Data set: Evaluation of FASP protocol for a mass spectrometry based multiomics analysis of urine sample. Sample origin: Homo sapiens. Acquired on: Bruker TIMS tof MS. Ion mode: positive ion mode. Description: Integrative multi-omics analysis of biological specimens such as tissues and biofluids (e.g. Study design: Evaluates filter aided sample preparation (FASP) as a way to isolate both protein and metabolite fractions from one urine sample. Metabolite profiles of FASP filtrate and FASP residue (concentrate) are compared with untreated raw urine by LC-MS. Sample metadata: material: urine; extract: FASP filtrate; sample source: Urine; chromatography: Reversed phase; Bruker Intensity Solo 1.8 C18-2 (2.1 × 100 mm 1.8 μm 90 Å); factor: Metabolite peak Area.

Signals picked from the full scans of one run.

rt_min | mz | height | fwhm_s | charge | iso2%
0.86 | 520.824 | 2.4e3 | 2 | - | -
0.86 | 604.784 | 2.4e3 | 3 | - | -
0.86 | 552.773 | 2.2e3 | 3 | - | -
0.86 | 346.884 | 2.2e3 | 3 | - | -
0.86 | 598.766 | 2.1e3 | 2 | - | -
0.86 | 650.780 | 2.1e3 | 2 | - | -
0.86 | 734.739 | 1.9e3 | 3 | - | -
0.86 | 672.769 | 1.9e3 | 3 | - | -
0.86 | 656.795 | 1.8e3 | 3 | - | -
0.86 | 280.826 | 1.8e3 | 3 | - | -
0.87 | 332.839 | 6.2e3 | 3 | - | -
0.87 | 400.825 | 3.8e3 | 2 | - | -
0.87 | 300.891 | 3.5e3 | 3 | - | -
0.87 | 205.152 | 3.3e3 | 4 | - | -
0.87 | 384.850 | 3.3e3 | 3 | - | -
0.87 | 462.795 | 2.6e3 | 3 | - | -
0.87 | 130.084 | 1.9e3 | 6 | - | -
0.87 | 416.798 | 1.9e3 | 5 | - | -
0.88 | 266.838 | 6.9e3 | 3 | - | -
0.88 | 164.919 | 4.8e3 | 9 | - | -
0.88 | 60.080 | 3.2e3 | 7 | - | -
0.89 | 250.865 | 8.1e3 | 4 | - | -
0.89 | 211.139 | 7.9e3 | 2 | - | -
0.89 | 40.961 | 5.5e3 | 14 | - | -
0.89 | 234.891 | 4.6e3 | 6 | - | -
0.89 | 227.113 | 4.3e3 | 5 | - | -
0.89 | 294.863 | 4.0e3 | 4 | - | -
0.89 | 84.080 | 3.8e3 | 5 | - | -
0.89 | 152.066 | 3.8e3 | 2 | - | -
0.89 | 279.125 | 3.1e3 | 2 | - | -
0.89 | 310.837 | 3.1e3 | 4 | - | -
0.90 | 216.920 | 4.8e3 | 5 | - | -
0.90 | 306.836 | 3.2e3 | 5 | - | -
0.92 | 180.893 | 6.6e3 | 13 | - | -
0.92 | 116.889 | 4.6e3 | 9 | - | -
0.92 | 322.812 | 2.8e3 | 5 | - | -
0.92 | 260.841 | 1.7e3 | 9 | - | -
0.93 | 238.850 | 5.2e3 | 10 | - | -
0.93 | 98.918 | 4.3e3 | 12 | - | -
0.93 | 254.815 | 3.8e3 | 4 | - | -
